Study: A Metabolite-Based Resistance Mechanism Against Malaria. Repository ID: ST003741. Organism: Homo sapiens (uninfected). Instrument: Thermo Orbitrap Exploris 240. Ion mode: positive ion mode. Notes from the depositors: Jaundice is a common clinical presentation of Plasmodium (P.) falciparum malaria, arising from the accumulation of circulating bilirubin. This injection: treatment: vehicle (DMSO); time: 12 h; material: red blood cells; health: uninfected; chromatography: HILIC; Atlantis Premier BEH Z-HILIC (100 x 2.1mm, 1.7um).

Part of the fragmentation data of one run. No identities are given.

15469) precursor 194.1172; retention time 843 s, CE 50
135.0441 999
194.1175 619
58.0651 266
107.0496 252
119.9601 100

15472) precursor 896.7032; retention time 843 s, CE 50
465.8627 999
739.3054 980
724.0204 926
540.0259 921
873.8190 895
550.0683 851
778.4006 849
667.5364 849
679.8297 840
689.9648 789
493.8721 786

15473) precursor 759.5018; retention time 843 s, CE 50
481.7728 999
447.8999 982
501.8105 971

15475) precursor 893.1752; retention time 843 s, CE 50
767.4391 999
431.9263 638

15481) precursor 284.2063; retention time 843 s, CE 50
216.3673 999
89.0731 948
141.2544 926
196.9231 853
145.0712 837
82.8278 771
59.6936 757

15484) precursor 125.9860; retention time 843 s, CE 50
108.0445 999
84.9597 936
58.9209 413
70.9779 369
95.0967 344
70.0353 332

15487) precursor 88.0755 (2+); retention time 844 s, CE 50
88.0755 999
70.0651 501
43.0178 260
71.0494 113
154.3783 88
44.7209 87
53.3551 86
74.3788 84
99.2957 83
92.1748 80
100.3660 80
40.2578 79

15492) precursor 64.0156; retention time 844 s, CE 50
42.9883 999
58.7280 937

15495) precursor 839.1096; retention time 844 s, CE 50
110.0713 999
704.8110 552
117.9397 535
461.8482 413
99.8769 407
105.1339 390

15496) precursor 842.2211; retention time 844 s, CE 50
840.0657 999
562.7821 796
467.1883 705
512.5565 683

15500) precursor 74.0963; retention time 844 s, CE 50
74.0964 999
46.0651 105

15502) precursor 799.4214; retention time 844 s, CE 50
5930.4790 999
3172.3635 948
957.2593 932

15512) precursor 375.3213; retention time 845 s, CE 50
54.4094 999
94.1180 956
224.2566 908
110.5821 825
56.1432 795
53.5060 792
120.5830 740

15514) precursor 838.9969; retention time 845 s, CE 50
110.0714 999
120.0808 588
129.1020 517
194.0022 359
312.6731 318
634.1720 313

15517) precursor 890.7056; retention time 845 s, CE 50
654.3538 999
767.4413 993
553.3108 436
655.3530 305
768.4434 281
820.4849 249
808.4371 248
621.3474 235
772.4266 229
813.4329 219
412.2136 215
773.6923 215
538.2236 206
467.1804 198
866.5010 195
857.6763 195
693.3705 193
867.4976 188
860.4947 187
777.4247 184
775.4354 179
637.3438 179
697.3474 171
737.3912 171
577.3334 171
595.3492 167
831.4700 167
656.3612 153
476.2581 149

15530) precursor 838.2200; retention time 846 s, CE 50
536.3719 999
110.0712 876
178.6428 799
237.3755 794
500.4328 782

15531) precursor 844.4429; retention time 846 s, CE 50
786.7645 999

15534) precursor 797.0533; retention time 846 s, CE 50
654.3629 999
767.4413 910
553.3113 400
655.3629 379
445.2126 321
538.2351 319
768.4351 300
426.2416 276
467.1864 273
693.4037 262
693.8825 242
582.2866 226

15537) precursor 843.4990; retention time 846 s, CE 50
767.4444 999

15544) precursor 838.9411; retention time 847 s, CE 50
110.0712 999
165.0681 598
88.8955 538
654.8676 534

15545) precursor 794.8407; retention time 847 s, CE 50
195.9444 999
357.7854 990
163.8452 924
455.8559 923

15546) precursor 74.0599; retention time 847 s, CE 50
46.0651 999
74.0603 70

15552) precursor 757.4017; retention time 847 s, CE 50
654.3586 999
658.0212 718

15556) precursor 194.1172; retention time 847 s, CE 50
135.0439 999
194.1182 401
58.0651 288
107.0496 216
111.9400 104

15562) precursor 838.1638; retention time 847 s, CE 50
303.1447 999
91.0830 944
373.8185 938
122.1640 891
499.2032 861

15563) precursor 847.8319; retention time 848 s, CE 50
2665.7908 999
4710.7876 872

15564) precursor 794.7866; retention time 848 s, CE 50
204.4009 999
304.7115 884
95.4224 694

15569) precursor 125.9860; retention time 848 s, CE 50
108.0446 999
84.9596 677
52.9124 314
111.1054 308

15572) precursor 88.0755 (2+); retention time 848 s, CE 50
88.0755 999
70.0652 462
43.0178 178
45.6361 77
151.7423 76
128.6237 73
77.1648 67

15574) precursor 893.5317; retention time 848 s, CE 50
654.3588 999
524.9146 930
455.0455 885
